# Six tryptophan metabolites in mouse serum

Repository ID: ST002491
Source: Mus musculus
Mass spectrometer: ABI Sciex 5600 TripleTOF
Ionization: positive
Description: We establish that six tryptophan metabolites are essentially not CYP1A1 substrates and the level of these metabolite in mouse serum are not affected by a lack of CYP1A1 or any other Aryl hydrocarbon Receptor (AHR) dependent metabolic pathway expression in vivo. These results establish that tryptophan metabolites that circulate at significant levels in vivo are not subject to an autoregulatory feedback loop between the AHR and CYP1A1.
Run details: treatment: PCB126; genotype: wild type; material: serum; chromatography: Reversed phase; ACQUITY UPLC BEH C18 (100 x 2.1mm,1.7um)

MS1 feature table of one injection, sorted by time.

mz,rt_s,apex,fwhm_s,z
110.0083,55,3.2e3,7,-
226.9517,60,7.8e4,7,-
158.9635,60,2.4e4,7,-
203.0524,64,3.6e5,10,1
383.1153,64,1.0e5,7,1
104.1063,64,3.5e4,7,-
175.1182,64,1.1e4,17,-
432.6927,64,5.3e3,7,-
374.7345,64,4.6e3,7,-
169.0573,64,4.0e3,7,-
254.8234,64,3.8e3,7,-
61.0392,67,1.6e4,7,-
140.0674,67,1.2e4,17,-
116.0697,67,5.4e3,14,-
441.0754,67,3.5e3,7,-
198.0847,67,3.5e3,7,-
427.0927,67,3.0e3,12,-
156.0421,67,2.6e3,17,-
397.1334,71,9.7e3,10,-
217.0685,74,2.7e4,10,-
72.0807,74,1.2e4,7,-
130.0860,74,3.7e3,10,-
79.0209,76,9.1e4,7,1
63.9976,76,1.4e4,7,-
635.1409,76,1.4e4,7,-
101.0027,76,3.5e3,12,-
280.1393,76,2.5e3,10,-
61.0102,76,2.2e3,7,-
62.9898,76,2.0e3,7,-
613.1592,79,1.8e4,10,1
307.0835,79,1.5e4,10,1
215.0159,79,9.8e3,7,-
657.1237,79,7.9e3,10,-
267.0596,79,5.6e3,7,-
236.9980,79,2.9e3,12,-
333.0870,81,1.0e4,7,1
355.0707,81,5.3e3,10,-
335.9775,81,5.0e3,26,-
455.0919,81,3.8e3,14,-
271.1480,81,3.1e3,17,-
233.9822,98,6.0e3,26,-
205.9870,98,2.7e3,24,-
234.9883,98,2.0e3,19,-
324.0140,98,1.9e3,26,-
307.0843,109,4.5e4,7,2
613.1607,109,2.3e4,7,1
308.0851,109,8.9e3,7,-
202.1805,109,7.8e3,7,-
484.1181,109,3.9e3,10,-
635.1431,109,3.8e3,10,-
255.0917,109,2.4e3,7,-
182.0816,112,4.5e4,7,1
333.0875,112,3.0e4,10,1
165.0548,112,2.1e4,7,1
136.0758,112,1.8e4,7,-
248.1500,112,6.8e3,10,-
123.0439,112,4.7e3,7,-
267.0598,112,3.9e3,7,-
171.1493,112,3.7e3,7,-
147.0438,112,3.3e3,7,-
355.0713,112,3.1e3,10,-
229.1550,112,2.4e3,12,-
119.0492,112,2.0e3,7,-
407.9996,114,2.2e4,12,-
267.1347,114,1.1e4,10,-
101.0233,114,6.0e3,10,-
174.1240,114,4.4e3,10,-
289.9727,114,4.2e3,10,-
290.9802,114,4.1e3,7,-
275.0076,114,3.8e3,7,-
141.0160,114,2.3e3,12,-
372.9777,114,2.0e3,7,-
319.9835,114,1.9e3,14,-
231.0845,117,3.4e3,10,-
455.0908,117,3.0e3,12,-
251.0647,117,2.9e3,10,-
322.1077,117,1.9e3,12,-
153.0664,121,2.7e3,10,-
326.0874,121,2.3e3,12,-
86.0964,124,2.4e4,19,-
276.1443,124,2.0e3,36,-
132.1019,128,7.6e4,19,1
160.0763,128,1.5e4,10,1
177.1021,128,2.6e3,10,-
294.1555,131,3.2e3,33,1
155.0820,131,2.9e3,10,-
154.0836,131,2.1e3,19,-
218.1392,136,9.7e3,14,1
141.9584,169,2.5e3,59,-
325.0898,183,4.6e3,7,-
285.1567,183,2.1e3,7,-
245.1497,185,5.9e3,10,-
265.0802,188,1.4e4,7,-
308.1184,188,6.7e3,7,-
166.0863,193,1.6e5,7,1
120.0804,193,1.2e5,7,-
328.1398,195,3.8e3,10,-
168.0636,200,3.9e3,17,-
205.0164,204,4.1e3,10,1
87.0804,204,3.0e3,7,-
127.0730,204,2.6e3,10,-
189.0439,204,2.0e3,10,-
305.1356,207,2.4e3,7,1
220.1182,221,6.2e3,7,-
242.1008,221,2.4e3,7,-
198.1243,223,3.9e3,7,-
217.1051,226,2.9e3,7,-
368.0963,228,9.6e3,7,-
237.1233,228,4.0e3,10,-
279.1345,228,3.7e3,10,-
330.0831,231,2.0e3,7,-
232.1545,233,6.5e4,10,1
254.1372,233,2.2e3,10,-
367.1509,238,4.0e3,7,-
188.0709,240,2.6e5,12,-
205.0978,240,1.9e5,14,-
207.1036,240,2.7e3,14,-
168.0634,250,2.4e3,10,-
239.0895,261,2.0e3,10,-
195.0813,266,1.4e4,7,-
227.0891,271,1.2e4,10,1
169.0857,271,3.5e3,10,-
151.0745,271,2.3e3,7,-
359.1285,273,2.9e3,10,1
195.0628,278,6.8e3,10,-
213.0738,280,3.3e3,10,-
173.0808,280,2.1e3,10,-
212.1397,288,3.8e3,7,-
246.1706,304,5.0e3,10,1
183.0631,304,2.2e3,7,-
321.1666,307,3.5e3,12,-
202.0473,307,2.0e3,7,-
285.1341,309,3.6e3,10,-
334.1407,314,2.8e3,10,-
209.0786,328,3.6e4,7,-
169.0858,328,7.1e3,7,-
151.0751,328,5.3e3,7,-
123.0799,328,4.6e3,7,1
258.0187,328,2.1e3,7,-
227.0890,335,8.4e3,10,1
187.0963,335,5.1e3,10,1
279.1341,337,5.5e3,7,-
241.1048,340,2.0e3,10,-
321.1663,345,1.1e4,10,1
227.0890,345,4.2e3,10,-
343.1391,345,3.1e3,14,-
497.1337,349,5.8e3,7,-
519.1156,349,2.3e3,7,-
209.0788,352,3.3e4,7,-
457.1817,352,3.9e3,7,-
123.0803,352,3.7e3,10,1
169.0860,352,3.2e3,10,-
187.0965,352,2.6e3,12,-
258.0188,352,2.4e3,7,-
281.1039,352,2.3e3,7,-
141.0908,352,2.2e3,7,-
151.0756,352,2.0e3,12,-
54.0086,359,1.0e4,568,-
285.1310,359,9.1e3,7,1
227.1278,359,3.2e3,10,1
820.8664,361,1.6e5,12,2
547.5803,361,8.9e4,7,-
554.9079,361,2.3e4,7,1
565.2191,361,1.6e4,7,1
832.8610,361,1.5e4,7,-
822.8713,361,1.2e4,7,-
560.2304,361,1.2e4,7,3
847.3238,361,9.3e3,7,2
424.4181,361,7.8e3,7,2
842.8501,361,7.5e3,7,2
420.4250,361,7.5e3,7,2
424.1668,361,5.4e3,7,2
420.6748,361,4.8e3,7,-
548.9184,361,4.2e3,7,-
566.5567,361,4.1e3,7,1
848.8278,361,3.5e3,7,-
416.4303,361,3.2e3,7,-
416.6813,361,2.6e3,7,-
227.0889,366,2.4e3,10,-
428.1890,368,2.6e3,14,1
245.1366,373,8.0e3,7,1
196.0942,375,2.5e3,7,-
241.1047,378,1.8e4,10,-
197.0780,378,6.1e3,7,1
183.1011,378,3.4e3,12,-
157.0854,378,3.3e3,7,-
151.0749,378,3.0e3,10,-
447.0928,390,5.5e3,7,-
241.1050,392,1.1e4,10,1
201.1125,392,7.7e3,7,1
260.1862,394,1.1e4,14,-
255.1203,399,3.7e3,10,-
314.1560,399,3.2e3,7,-
197.1168,399,3.1e3,10,-
196.0949,404,2.3e3,7,-
174.1128,404,2.2e3,7,-
241.1052,414,3.0e4,7,1
201.1124,414,4.6e3,19,-
313.0608,414,4.5e3,7,-
219.1227,414,3.1e3,7,-
199.0942,414,2.3e3,10,-
299.1471,421,4.0e3,10,1
195.0995,421,2.0e3,7,-
158.9613,430,2.6e3,247,1
430.1288,452,9.6e4,7,-
211.0941,452,6.5e4,10,1
171.1014,452,5.9e4,7,1
431.1361,452,5.3e4,7,-
399.1875,452,3.2e4,7,-
125.0960,452,2.9e4,7,1
415.1641,452,2.3e4,7,-
283.0508,452,1.0e4,10,-
233.0767,452,9.2e3,7,-
284.0576,452,8.6e3,10,1
401.1855,452,8.0e3,7,-
189.1123,452,5.5e3,7,-
143.1068,452,5.2e3,7,-
153.0912,452,5.1e3,7,-
135.0806,452,3.3e3,7,-
551.1816,452,2.8e3,14,1
97.1013,452,2.8e3,7,-
107.0853,452,2.4e3,7,-
227.0594,452,2.1e3,10,-
239.1392,454,5.3e3,7,-
313.1624,456,1.5e4,10,-
273.1682,456,4.4e3,10,1
216.1310,456,2.1e3,21,-
271.1525,456,2.0e3,19,1
195.0991,459,2.0e3,10,-
255.1207,463,2.3e4,14,1
215.1278,463,1.3e4,17,-
233.1387,463,5.0e3,10,-
327.0770,463,3.0e3,10,1
977.4952,475,1.1e4,10,-
977.2429,475,9.5e3,10,2
976.9918,475,4.6e3,10,1
982.9887,475,3.8e3,10,-
982.7381,475,3.5e3,10,2
247.1538,525,7.8e3,10,1
341.0930,525,2.7e3,10,-
269.1361,528,5.7e4,10,1
229.1435,528,3.3e4,10,1
225.1095,528,1.1e4,10,1
185.1167,528,9.9e3,10,-
297.0658,528,8.0e3,12,-
300.0680,528,4.9e3,12,-
298.0723,528,4.5e3,10,-
139.1113,528,4.4e3,10,-
291.1182,528,2.2e3,14,1
301.0723,528,2.1e3,10,-
687.8800,544,9.8e3,7,-
480.2776,551,4.7e3,14,-
516.2987,551,4.0e3,10,1
538.2798,551,2.3e3,10,1
854.0971,573,4.2e3,10,-
853.9709,573,4.0e3,10,-
853.8456,573,3.2e3,12,2
975.8239,573,2.8e3,12,-
759.1962,573,2.6e3,12,-
759.0857,573,2.4e3,10,3
975.9674,573,2.4e3,10,-
976.1098,573,2.1e3,12,-
853.7205,573,2.0e3,10,2
377.1956,580,2.7e3,7,-
283.1523,589,2.9e3,7,-
369.1523,589,2.3e3,7,-
199.1329,601,1.4e4,7,-
239.1256,601,1.0e4,10,-
311.0821,601,7.9e3,7,-
153.1272,601,3.7e3,14,-
312.0877,601,3.7e3,7,-
158.9612,606,2.9e3,188,-
213.1099,615,1.9e4,10,1
211.1332,620,3.5e3,12,1
233.1151,620,3.2e3,10,-
972.1456,623,3.7e3,10,-
972.4800,623,3.2e3,10,-
972.0351,623,2.9e3,10,3
971.9219,623,2.3e3,14,3
930.2714,625,1.1e4,10,-
930.3714,625,9.9e3,10,-
930.1695,625,9.6e3,10,-
930.4724,625,8.1e3,10,1
845.7919,625,7.5e3,10,-
845.8843,625,5.8e3,10,-
845.7015,625,5.6e3,10,-
845.9759,625,5.2e3,10,-
930.6711,625,5.2e3,10,-
846.0665,625,4.8e3,10,-
930.0707,625,4.2e3,10,2
930.7716,625,3.5e3,10,-
846.1576,625,3.1e3,10,-
930.8699,625,2.2e3,10,-
845.6117,625,2.2e3,10,-
775.4800,625,2.1e3,10,-
775.3118,625,2.1e3,10,-
775.3935,625,2.1e3,10,-
929.8696,625,2.1e3,10,-
845.5177,625,2.0e3,10,-
846.2485,625,2.0e3,10,-
929.9704,627,2.5e3,10,1
266.1732,634,4.1e3,10,-
226.1806,634,2.8e3,7,-
988.3769,639,2.7e3,10,3
967.4851,639,2.4e3,12,-
988.8185,639,2.1e3,12,-
970.3667,642,6.9e4,10,-
970.4786,642,5.9e4,10,-
970.2560,642,5.7e4,10,-
970.7010,642,5.0e4,10,-
970.5910,642,4.7e4,10,-
970.8124,642,4.2e4,10,1
970.9240,642,2.9e4,10,1
970.1454,642,1.9e4,10,1
971.0370,642,1.8e4,10,1
970.0315,642,1.3e4,10,-
873.4320,642,1.0e4,12,-
873.5338,642,1.0e4,10,-
873.6319,642,8.8e3,12,-
873.3325,642,8.2e3,10,2
969.9225,642,5.4e3,12,-
873.2308,642,5.2e3,12,2
972.4781,642,4.4e3,10,3
956.0257,642,4.4e3,7,-
972.2586,642,4.2e3,10,3
974.8068,642,3.9e3,12,3
873.9329,642,3.6e3,12,-
974.9168,642,3.2e3,21,3
974.6992,642,3.2e3,12,1
988.4845,642,3.1e3,7,-
972.3695,642,3.1e3,10,3
956.4711,642,2.9e3,10,-
299.0235,642,2.9e3,10,-
875.5272,642,2.8e3,19,-
875.4310,642,2.4e3,12,-
877.8303,642,2.3e3,17,-
956.7006,642,2.2e3,7,-
794.2098,642,2.1e3,7,-
978.8063,642,2.1e3,17,-
988.2628,642,2.0e3,10,3
935.5755,642,1.9e3,12,-
874.1307,642,1.9e3,14,-
319.1612,644,1.9e3,7,-
948.3587,646,1.7e4,10,-
383.1685,646,3.1e3,26,-
968.2564,649,1.2e4,14,3
968.4784,651,2.7e4,12,1
968.8116,651,2.0e4,10,-
968.3669,651,1.6e4,10,3
968.1440,651,6.1e3,14,-
969.1445,651,6.1e3,10,-
971.2562,651,5.3e3,10,-
971.3655,651,3.9e3,10,-
974.4709,651,3.4e3,10,-
872.2313,651,3.1e3,14,-
974.3616,651,3.0e3,21,-
971.4781,651,2.5e3,17,-
874.0323,651,2.5e3,14,-
971.5882,651,2.2e3,12,-
974.2488,651,2.1e3,21,3
968.0306,651,1.9e3,17,-
297.1677,656,7.1e3,7,-
158.9612,661,2.4e3,14,-
982.1421,668,9.1e3,10,-
982.0304,668,7.7e3,10,-
982.3655,668,6.4e3,14,-
982.4772,668,4.5e3,10,-
981.9206,668,3.6e3,10,3
984.6954,668,2.1e3,12,-
981.8092,668,2.0e3,10,-
373.2743,680,2.2e3,7,-
397.1836,687,6.2e3,10,1
391.2845,703,2.4e3,10,1
397.1839,706,5.0e3,7,-
250.1783,710,1.2e4,12,1
228.1961,713,8.4e3,12,1
411.1985,715,3.4e3,10,-
274.2745,729,6.2e4,7,1
411.1993,729,3.5e4,10,-
389.2177,729,2.3e4,14,-
257.1749,729,5.9e3,12,-
371.2065,729,3.4e3,10,-
230.2473,732,2.7e3,7,-
512.3350,734,5.6e3,10,1
302.2154,739,2.7e3,12,-
309.1314,741,2.0e4,10,1
353.1933,741,3.9e3,7,-
304.1772,741,3.5e3,10,-
331.2107,741,3.3e3,12,-
332.2107,741,1.9e3,10,-
353.1584,744,6.1e3,10,1
425.2148,746,3.8e4,7,1
403.2336,746,3.6e4,7,1
420.2593,746,9.1e3,7,1
385.2232,746,7.5e3,10,1
397.1840,746,6.6e3,14,1
456.1454,746,2.8e3,14,-
392.2284,746,2.5e3,17,-
257.1745,746,2.3e3,12,-
373.2747,746,2.0e3,10,-
